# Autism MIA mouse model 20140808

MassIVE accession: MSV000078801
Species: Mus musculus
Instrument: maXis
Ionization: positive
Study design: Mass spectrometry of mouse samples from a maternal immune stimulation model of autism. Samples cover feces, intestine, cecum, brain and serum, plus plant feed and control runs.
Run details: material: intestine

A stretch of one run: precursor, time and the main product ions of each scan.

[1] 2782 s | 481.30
100.08 30
108.03 11
158.97 34
162.94 28
171.79 5
188.96 5
207.01 37
262.09 24
268.09 26
273.11 22
371.15 31
384.18 36
389.22 35
411.34 22
478.31 40
478.37 33
479.27 20
479.33 23
481.03 9
481.25 25
481.31 100

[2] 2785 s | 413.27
109.07 37
120.95 20
221.85 32
301.15 34
304.24 28
313.41 20
366.37 14
379.25 24
392.88 17
408.41 24
411.22 20
411.31 24
413.27 100
413.31 37
413.42 5

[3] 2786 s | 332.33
115.93 8
122.31 34
147.08 21
195.29 24
203.83 5
240.26 18
254.33 24
265.97 25
267.10 21
270.29 14
274.14 23
277.12 20
317.28 22
330.25 16
332.33 100
332.37 31

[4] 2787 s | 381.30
73.08 12
138.19 12
146.13 17
150.12 13
153.39 10
158.96 15
161.27 4
167.16 10
177.14 7
184.08 13
186.12 10
193.82 7
207.10 12
217.25 9
225.05 11
249.51 9
250.16 11
274.28 7
284.99 7
290.56 13
330.31 15
330.65 8
333.09 7
339.48 7
340.40 10
371.87 10
374.71 19
375.29 6
379.20 15
379.27 33
381.15 11
381.21 10
381.30 100
381.41 4
381.54 10

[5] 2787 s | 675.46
93.22 17
116.11 18
146.98 26
158.97 19
169.10 21
200.95 16
265.96 17
268.96 16
292.19 17
362.92 17
401.16 17
430.92 20
437.30 22
469.93 18
476.03 18
537.90 17
539.23 17
605.91 20
606.41 19
670.60 15
671.22 19
671.68 19
672.44 97
672.63 17
672.81 17
672.94 100
673.15 20
673.43 65
673.52 26
673.58 17
673.74 21
673.94 20
673.95 37
675.46 68
675.58 18
675.81 23

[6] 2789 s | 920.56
45.60 23
146.98 29
159.17 28
226.95 88
270.98 23
294.94 25
294.97 28
302.02 28
323.92 23
362.92 28
379.92 23
385.18 25
447.24 24
516.24 48
647.39 28
648.36 28
651.87 24
657.99 30
659.06 24
688.81 29
695.80 25
722.55 25
725.51 35
784.58 100
785.62 27
788.17 23
788.52 24
797.04 27
810.62 24
849.63 24
852.72 30
854.55 27
878.62 30
881.67 24
886.60 24
920.57 83

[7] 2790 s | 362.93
46.35 3
90.98 27
104.78 13
141.35 16
158.96 100
159.00 17
159.98 9
160.24 18
160.95 12
186.75 7
218.82 3
226.95 69
227.95 21
261.03 13
268.77 10
296.28 19
304.17 20
360.18 32
360.31 12
360.33 17
360.68 24
361.17 19
361.24 18
361.32 18
363.17 21
363.22 20
363.28 27
363.31 29

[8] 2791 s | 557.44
135.00 17
142.94 11
177.01 20
218.91 10
232.72 15
270.40 21
273.10 15
288.92 22
353.07 14
356.92 17
362.93 14
381.30 11
381.31 17
385.00 13
420.87 12
421.19 11
427.64 15
446.75 30
492.30 17
503.87 15
511.22 10
511.83 27
515.30 16
519.83 17
547.89 16
554.35 18
554.39 12
554.45 12
554.88 17
555.42 18
555.77 11
555.85 16
557.25 15
557.36 13
557.38 12
557.44 100

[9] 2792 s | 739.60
129.99 10
140.11 9
147.35 10
171.12 10
193.63 10
198.08 10
226.95 26
243.94 12
264.27 19
265.27 14
265.96 10
285.31 9
313.00 14
339.29 9
342.47 9
355.93 9
379.26 21
381.10 9
381.30 100
382.30 27
383.33 13
409.15 12
592.22 10
597.16 9
601.30 10
603.50 12
604.58 11
610.87 11
668.98 11
670.53 10
670.61 13
671.45 11
672.44 20
673.44 10
736.74 11
737.59 13

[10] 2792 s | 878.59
81.37 27
83.45 19
135.00 18
146.98 50
157.17 23
184.07 31
243.94 20
265.96 29
379.26 18
382.30 21
401.93 22
432.91 21
439.18 23
496.35 22
517.88 25
519.27 19
577.55 19
605.56 18
606.57 19
627.53 51
628.54 32
629.55 23
665.58 20
672.47 25
751.52 66
752.53 27
790.22 18
797.53 22
810.60 99
811.62 30
812.60 31
813.06 22
837.80 21
845.46 23
875.55 21
878.59 100

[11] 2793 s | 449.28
87.37 7
98.06 7
105.95 6
106.80 10
108.60 7
202.81 10
226.96 14
232.94 6
243.95 7
256.16 12
267.20 7
285.83 9
295.86 7
315.00 6
329.25 5
349.29 7
379.26 11
380.87 6
381.16 6
381.30 100
381.42 5
382.30 26
382.37 8
383.29 8
383.32 15
384.31 5
384.40 5
384.64 6
403.30 7
410.88 8
411.24 6
447.37 9
447.78 9
449.25 11
449.31 5
449.35 6

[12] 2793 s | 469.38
95.53 19
101.97 22
116.05 13
129.98 24
199.29 13
203.31 17
203.61 11
215.09 19
224.01 24
226.95 22
226.98 22
243.95 18
247.13 17
259.12 21
265.96 31
318.98 16
358.08 13
378.95 22
399.20 22
405.17 24
437.70 18
446.49 14
465.14 18
466.32 13
466.53 13
466.82 28
467.25 22
467.29 27
467.82 17
469.30 36
469.38 100

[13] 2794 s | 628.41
111.84 25
157.08 20
158.96 14
199.01 22
218.74 23
218.93 16
252.06 17
264.28 20
270.98 16
356.91 18
357.95 16
421.85 15
429.79 18
430.92 21
435.87 16
452.38 21
492.35 15
495.17 16
504.21 16
529.89 15
540.25 19
559.34 15
563.47 18
592.40 16
598.39 18
613.80 21
625.40 37
625.52 17
625.63 28
626.09 16
626.29 15
626.40 19
626.48 17
628.41 100
628.46 17
628.60 17

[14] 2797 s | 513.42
74.99 29
81.99 16
142.94 40
158.96 19
159.97 27
190.76 8
226.95 31
348.57 11
379.27 15
379.30 22
380.26 29
381.30 100
382.31 16
386.35 15
397.34 17
445.41 18
449.27 12
450.24 12
458.40 17
482.29 22
484.74 22
485.84 9
509.17 11
510.12 10
510.35 27
510.56 18
510.83 36
511.33 20
511.37 20
511.53 20
511.83 36
511.88 7
513.36 15
513.42 88
513.50 15
513.79 22

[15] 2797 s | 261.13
107.42 18
146.73 30
159.63 22
178.98 19
180.99 17
243.19 26
259.04 39
261.11 16
261.13 100
261.20 4

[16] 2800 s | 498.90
68.53 18
76.95 14
90.97 17
91.88 13
158.96 52
159.97 16
162.94 17
184.89 15
187.37 12
225.26 19
226.31 23
226.95 100
226.99 14
227.96 18
229.16 13
230.92 18
305.24 18
362.93 34
362.98 15
364.94 14
383.30 15
388.27 13
430.91 11
430.94 18
434.89 12
435.87 15
465.78 12
468.78 14
475.23 18
496.32 15
496.42 11
496.81 13
497.25 12
497.31 12
497.37 13
498.93 14

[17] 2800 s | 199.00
56.41 5
91.18 25
99.57 27
112.49 32
113.06 31
119.13 28
130.96 37
143.95 8
148.11 16
148.97 70
149.00 35
150.97 77
151.15 46
158.98 100
159.00 57
160.97 36
162.80 18
163.20 12
171.27 28
184.26 9
185.11 20
195.83 34
199.01 97
199.10 39
199.13 43
199.22 9

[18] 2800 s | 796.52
50.44 31
94.07 29
103.05 32
124.99 45
146.98 37
148.44 31
158.96 54
164.91 32
174.94 29
177.16 32
185.99 31
247.80 35
267.27 33
293.29 42
307.28 35
310.31 29
311.35 35
359.42 32
374.09 34
444.24 29
464.22 34
474.87 31
556.84 33
572.07 33
573.15 27
628.54 32
659.41 29
659.55 32
725.50 32
745.78 31
752.52 47
763.46 45
770.81 35
784.58 40
794.54 33
796.51 100

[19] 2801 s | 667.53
102.97 37
150.02 39
158.96 39
226.95 89
227.95 33
237.11 32
270.97 33
309.27 35
311.29 29
329.24 30
342.36 50
362.92 45
404.34 34
463.24 33
527.36 45
542.46 35
547.38 30
549.39 41
553.33 34
566.89 28
600.55 34
608.60 45
623.33 37
629.49 31
629.92 43
634.35 28
636.36 34
664.41 30
664.45 40
664.57 31
664.90 28
665.52 47
667.39 30
667.51 48
667.55 100
667.60 32

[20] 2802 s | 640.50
46.85 43
91.31 35
158.96 71
226.95 100
227.95 41
230.93 33
264.27 56
330.23 37
362.91 34
371.17 31
381.29 43
398.39 43
413.53 29
433.89 42
487.08 36
509.16 36
558.25 48
572.39 30
574.38 30
574.43 30
585.09 33
606.86 37
606.94 31
607.40 46
624.24 35
636.44 31
636.58 38
637.56 43
638.24 32
638.61 44
640.51 58
640.58 35

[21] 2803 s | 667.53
113.87 51
158.80 49
158.96 65
189.02 35
226.96 96
243.94 33
265.96 36
271.99 41
284.98 29
294.94 30
298.91 28
306.28 43
349.07 27
379.92 30
381.30 26
395.90 27
397.11 39
411.17 41
430.90 59
451.22 31
498.90 29
598.41 32
600.16 38
601.49 30
602.47 45
629.90 35
630.48 42
635.48 28
661.33 29
664.42 32
664.54 30
665.45 41
665.51 100
667.34 39
667.50 34
667.54 93

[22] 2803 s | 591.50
142.94 100
144.94 47
158.03 33
164.93 58
235.13 42
252.27 31
258.41 39
264.28 48
282.30 31
385.18 44
386.18 36
412.71 39
442.24 42
457.32 36
458.32 46
481.25 29
521.40 27
524.52 33
525.26 35
525.63 30
556.31 33
575.22 26
575.51 39
576.53 38
576.63 44
587.56 39
588.31 27
588.41 33
588.42 39
589.29 43
589.40 76
589.55 47
591.36 41
591.50 60
591.82 56
591.88 80

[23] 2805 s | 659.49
64.43 25
159.97 23
164.91 32
197.71 22
216.93 23
226.95 21
226.97 23
234.91 37
265.96 26
301.20 29
303.17 26
309.28 23
364.94 22
385.17 25
430.92 31
452.19 23
498.91 30
502.86 24
520.32 23
522.14 25
571.29 24
591.49 76
591.55 29
593.51 21
627.79 34
628.41 100
628.84 36
628.88 56
628.92 99
629.41 30
640.93 27
656.42 30
657.97 30
659.37 55
659.43 28
659.51 25

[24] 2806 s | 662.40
194.05 23
199.00 35
226.95 49
265.96 33
267.12 28
294.94 22
305.18 30
307.15 21
323.21 23
352.88 23
381.30 23
409.26 26
445.29 23
459.90 21
472.66 21
532.98 23
542.25 21
551.13 21
591.49 21
591.58 30
592.50 63
593.53 26
621.25 23
628.41 100
628.72 32
628.91 88
629.40 48
629.89 50
629.95 28
630.85 28
630.90 25
659.40 23
659.48 36
662.38 26
662.42 23
662.47 72

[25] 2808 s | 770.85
59.03 8
158.96 23
164.01 9
167.98 8
176.99 8
226.95 100
229.64 10
254.45 10
265.97 11
270.97 10
301.85 8
333.20 8
355.00 12
362.92 23
362.97 8
430.90 25
431.91 13
432.92 17
446.32 8
498.90 45
499.91 10
500.91 8
566.89 29
606.57 8
629.55 11
633.54 14
634.87 22
640.51 10
651.60 8
702.86 14
704.63 8
767.53 10
770.46 9
770.59 9
770.86 17
770.91 9

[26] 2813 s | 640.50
142.94 25
158.97 27
164.92 21
198.17 25
226.95 52
294.93 23
313.28 22
362.93 26
371.16 20
372.15 28
389.17 20
432.92 21
439.15 25
439.24 26
524.18 24
538.80 21
557.90 20
566.90 22
569.40 25
570.38 20
571.34 26
583.88 22
603.35 24
606.40 89
606.91 100
607.05 28
607.30 24
607.35 35
607.40 29
607.91 23
637.40 41
637.89 26
640.42 20
640.50 50
640.58 29
640.86 24

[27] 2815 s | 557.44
81.99 23
90.39 19
142.94 19
216.92 17
226.96 38
230.92 16
264.89 15
283.25 19
298.90 17
304.54 21
305.55 17
354.89 18
356.69 18
357.13 19
362.93 29
362.96 22
366.90 15
380.29 16
412.90 15
417.92 16
430.92 28
434.89 16
466.85 20
473.78 15
476.36 16
502.87 30
503.86 16
514.63 23
519.84 17
525.35 20
537.03 15
554.47 20
554.89 21
557.28 20
557.44 100
557.59 20

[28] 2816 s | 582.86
93.14 31
106.95 20
107.97 26
119.12 38
158.97 39
164.08 22
164.93 24
174.94 83
176.07 35
179.59 21
218.91 28
226.95 100
242.92 24
299.92 22
310.93 34
311.92 31
313.92 28
315.11 29
362.92 30
362.94 23
362.95 29
367.79 28
378.90 22
379.90 20
379.93 32
430.92 27
443.91 39
446.88 50
463.07 24
498.89 22
522.66 49
529.25 27
548.34 31
549.33 32
565.56 33
581.36 26

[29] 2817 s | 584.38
65.22 31
90.97 35
103.47 28
106.95 33
129.99 41
146.98 57
158.96 54
159.96 31
166.92 30
174.94 41
226.48 37
226.83 31
226.95 96
242.93 71
243.94 31
244.93 34
310.92 28
314.91 41
315.24 28
332.67 34
362.92 85
362.98 35
380.96 34
386.79 30
408.25 37
430.91 31
446.90 64
447.90 39
514.87 30
547.31 40
554.40 33
560.31 37
563.30 43
580.74 33
584.38 100
584.42 36

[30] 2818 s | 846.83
113.61 14
158.97 34
221.22 18
226.95 100
228.96 23
232.94 14
242.93 16
362.92 39
364.93 17
378.90 15
405.26 16
430.90 26
430.93 15
499.90 16
506.39 15
507.14 15
513.89 15
514.89 18
551.15 17
566.89 16
573.86 19
599.50 15
626.92 15
634.91 18
651.88 16
652.86 17
702.85 15
712.09 15
719.87 15
740.32 17
751.50 14
781.52 14
781.88 15
784.57 17
799.33 15
847.08 17

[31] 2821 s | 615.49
106.95 29
147.77 33
162.94 36
190.91 39
222.65 27
226.96 66
232.90 29
242.94 35
243.94 32
285.26 37
337.28 29
340.95 34
342.25 28
384.45 33
413.20 32
421.85 30
482.87 43
483.25 31
537.36 28
538.32 28
569.63 61
577.87 43
584.39 86
584.88 60
585.40 35
595.36 31
599.84 28
606.90 28
612.12 33
613.33 33
613.38 29
613.82 35
615.32 28
615.38 31
615.49 100
615.58 29

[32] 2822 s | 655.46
62.53 24
135.00 23
146.98 44
158.97 40
169.81 30
195.48 22
226.95 100
243.94 25
258.90 22
279.22 23
294.94 24
315.24 20
338.90 21
341.24 20
355.03 24
362.92 39
363.93 31
385.18 26
430.93 33
448.89 33
451.21 25
455.23 30
466.21 22
474.41 26
474.99 24
521.16 25
584.38 22
584.91 29
585.42 26
590.07 21
591.50 21
601.28 26
602.18 23
614.19 21
625.43 34
655.48 55

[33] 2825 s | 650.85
90.98 17
108.94 17
146.98 15
158.96 34
164.92 15
226.95 100
228.96 21
242.92 88
244.06 16
246.93 18
258.90 31
310.91 17
312.92 21
339.94 16
362.92 33
378.91 41
379.90 25
427.44 18
430.92 18
446.87 15
446.90 22
446.95 46
448.87 16
498.90 27
514.87 26
584.36 20
584.40 15
584.91 21
585.35 18
606.43 20
613.90 23
614.90 18
624.83 17
650.46 29
650.56 18
650.93 20

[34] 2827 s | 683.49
63.78 26
97.38 31
158.97 41
162.97 37
175.69 35
175.95 31
205.90 28
218.92 30
226.95 38
228.96 28
242.93 100
244.93 32
313.26 30
314.27 30
338.27 26
341.24 46
369.24 30
400.45 30
430.92 66
498.91 28
507.14 26
545.43 30
547.85 28
613.82 30
615.50 70
616.50 48
617.49 35
634.88 31
647.39 29
666.65 28
666.79 30
680.46 37
680.75 30
680.88 29
683.36 28
683.50 30

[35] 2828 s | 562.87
69.63 9
72.68 7
79.55 7
83.93 7
90.28 10
90.98 8
95.20 10
96.05 7
115.74 9
135.01 7
142.94 7
147.42 9
150.98 7
158.28 7
158.96 28
226.95 100
242.92 9
283.08 8
294.94 13
345.17 7
356.94 8
357.16 11
362.93 51
427.29 8
430.92 42
430.97 8
459.32 7
488.86 8
498.37 8
525.30 8
525.80 8
559.37 7
559.41 8
559.53 7
562.73 8
562.88 35

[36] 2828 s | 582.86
106.95 25
107.97 38
122.34 31
132.98 29
137.04 27
158.96 55
164.93 31
165.94 31
174.95 23
226.95 100
230.93 30
242.93 52
243.93 24
268.96 30
310.90 26
311.94 36
351.26 23
362.94 31
378.90 29
379.25 24
379.46 24
380.89 30
383.20 30
430.91 22
434.87 26
438.27 22
446.90 48
450.45 22
453.91 24
498.92 31
547.40 27
548.36 37
553.52 22
564.30 27
579.34 26
579.54 28

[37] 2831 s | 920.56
74.82 31
87.02 22
97.37 22
135.93 26
146.98 32
226.95 100
227.96 27
242.92 60
243.93 22
310.91 27
362.92 19
362.97 19
378.89 31
382.30 21
430.91 30
446.89 33
601.51 22
602.56 23
634.90 23
650.85 26
666.55 21
691.84 21
718.83 27
719.85 22
725.51 21
726.51 25
770.83 30
782.39 20
784.57 38
785.58 32
786.80 29
787.61 19
787.87 22
819.32 26
870.93 20
878.61 26

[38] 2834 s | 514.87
52.26 20
98.11 33
129.14 29
132.98 16
142.94 14
158.97 83
173.29 20
174.93 21
177.94 27
210.75 15
213.55 9
216.99 19
226.95 31
242.93 100
243.92 31
243.94 42
244.92 31
245.96 12
308.99 20
310.92 31
315.88 33
335.45 22
371.87 14
378.90 22
379.90 22
380.89 25
381.30 50
382.19 18
447.17 14
451.01 43
451.25 33
480.22 24
511.82 33
512.29 24
513.00 26
513.32 22

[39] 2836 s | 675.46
46.66 16
60.91 14
73.70 16
108.86 18
158.91 15
158.96 14
197.97 16
198.95 17
226.95 73
227.95 15
229.14 18
230.92 18
265.97 14
270.97 16
301.21 16
313.28 18
362.93 34
381.32 18
401.94 17
401.99 17
440.14 15
444.19 19
446.89 17
474.94 16
485.89 14
514.86 17
526.34 20
558.88 17
570.37 19
606.90 15
615.74 15
646.36 14
657.28 17
671.63 19
675.46 100
675.55 15

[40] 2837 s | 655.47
122.93 32
133.99 34
158.96 71
176.95 33
177.05 40
189.09 30
226.95 82
234.90 37
242.92 38
270.99 38
283.01 31
301.21 36
333.97 31
341.31 41
362.93 54
364.93 36
378.90 50
379.91 48
443.66 34
465.23 37
469.96 35
498.89 36
504.89 30
521.16 37
584.37 79
584.87 45
585.40 43
602.29 34
619.40 43
620.92 31
634.40 34
637.03 35
646.92 38
651.64 50
653.65 43
655.46 100
